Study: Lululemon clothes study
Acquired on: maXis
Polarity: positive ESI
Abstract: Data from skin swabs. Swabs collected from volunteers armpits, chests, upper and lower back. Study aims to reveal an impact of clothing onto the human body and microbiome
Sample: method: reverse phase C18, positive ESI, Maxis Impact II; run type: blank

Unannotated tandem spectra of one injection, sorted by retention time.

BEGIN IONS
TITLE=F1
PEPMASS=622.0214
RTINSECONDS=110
178.1434 11
191.9545 12
232.9237 18
245.9444 11
285.9611 12
290.9261 31
316.8462 10
331.9584 14
351.9569 13
377.0221 13
378.9308 9
393.9618 17
415.9792 10
455.9782 10
540.0069 17
557.9946 12
619.8460 10
622.0264 100
END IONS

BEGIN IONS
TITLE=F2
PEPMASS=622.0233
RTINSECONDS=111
168.9696 10
215.9714 10
225.9259 11
228.9080 20
244.9250 10
247.8818 11
250.9077 11
270.0313 10
289.9488 14
300.9121 11
316.9456 12
393.9713 14
413.9705 38
414.0077 20
414.9595 11
455.9793 10
540.0254 17
622.0280 100
END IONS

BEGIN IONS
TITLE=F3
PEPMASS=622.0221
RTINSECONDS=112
227.9251 71
241.9516 46
243.9444 39
245.9360 61
262.8315 49
272.9328 39
274.9296 39
285.1066 39
311.0245 51
327.9706 47
331.9521 100
336.9502 56
379.9398 56
393.9677 61
455.0573 39
456.9795 43
475.9727 46
502.5187 59
END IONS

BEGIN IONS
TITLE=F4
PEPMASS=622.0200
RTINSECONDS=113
208.9642 13
245.9359 21
246.9238 12
250.9330 17
270.0052 12
270.9124 12
289.9536 12
372.9576 13
373.9637 11
393.9630 21
415.9673 13
475.9942 16
477.9949 14
540.0027 14
555.6478 12
558.0256 12
620.0001 12
622.0283 100
END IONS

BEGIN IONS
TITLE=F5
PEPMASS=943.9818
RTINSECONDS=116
131.1065 16
406.9434 18
423.9749 26
460.9091 27
484.9389 11
726.9918 27
775.9657 15
877.6223 5
882.9282 10
892.5228 5
943.9930 100
END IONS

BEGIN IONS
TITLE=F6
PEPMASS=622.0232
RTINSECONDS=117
187.9421 18
204.9716 19
227.9963 13
248.9183 25
250.9427 16
291.9329 13
313.9431 16
333.9486 14
336.9431 16
349.9702 17
360.9680 15
393.9781 31
433.3219 16
455.9979 14
494.0063 14
540.0043 44
541.0171 20
622.0293 100
END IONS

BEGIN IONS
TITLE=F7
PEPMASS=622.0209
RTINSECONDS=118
120.9781 8
204.9762 11
248.9223 9
285.9747 10
288.9697 11
311.9453 11
316.9351 8
323.0195 8
330.0222 11
349.9668 12
350.9510 14
373.9583 14
415.9729 11
425.9327 10
475.9986 9
477.9848 21
540.0193 15
622.0286 100
END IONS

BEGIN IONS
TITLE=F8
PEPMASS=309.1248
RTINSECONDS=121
121.0964 75
122.8846 50
143.0102 67
166.0545 61
225.0317 58
249.9244 81
251.1222 100
264.2538 47
291.2082 56
294.2543 42
END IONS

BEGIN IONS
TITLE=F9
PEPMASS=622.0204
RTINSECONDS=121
227.9268 10
247.9292 8
248.9777 10
289.9434 13
290.9277 13
309.9539 9
311.9536 11
316.9455 10
331.9169 13
333.9408 9
352.9341 8
353.9568 9
354.9278 8
393.9709 16
413.9914 11
457.9759 10
477.9294 8
622.0286 100
END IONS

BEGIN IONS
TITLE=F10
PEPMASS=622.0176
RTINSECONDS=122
246.9236 54
248.9148 65
266.9150 67
274.9326 58
289.9376 56
290.9345 67
290.9437 81
292.9200 48
309.9453 48
311.9275 48
331.9531 100
373.9772 48
392.0367 50
456.9918 62
475.9875 81
478.9879 50
558.0262 71
601.9346 54
END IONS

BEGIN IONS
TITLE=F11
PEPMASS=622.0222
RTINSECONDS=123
212.9182 7
225.9320 7
227.9300 9
229.9187 10
248.9842 8
268.9232 7
274.9197 8
285.9533 12
287.9536 8
331.9496 9
349.9631 8
393.9698 9
457.9787 14
477.9840 22
496.0486 8
538.0126 8
540.0068 10
622.0311 100
END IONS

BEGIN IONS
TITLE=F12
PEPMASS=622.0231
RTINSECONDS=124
168.9646 10
186.9741 10
206.9684 9
246.9230 8
265.9499 10
267.9543 14
269.9923 9
272.9388 8
311.9454 8
335.8108 8
350.9698 10
351.9742 10
352.9650 14
353.9422 8
393.9717 8
477.9822 8
540.0059 17
622.0284 100
END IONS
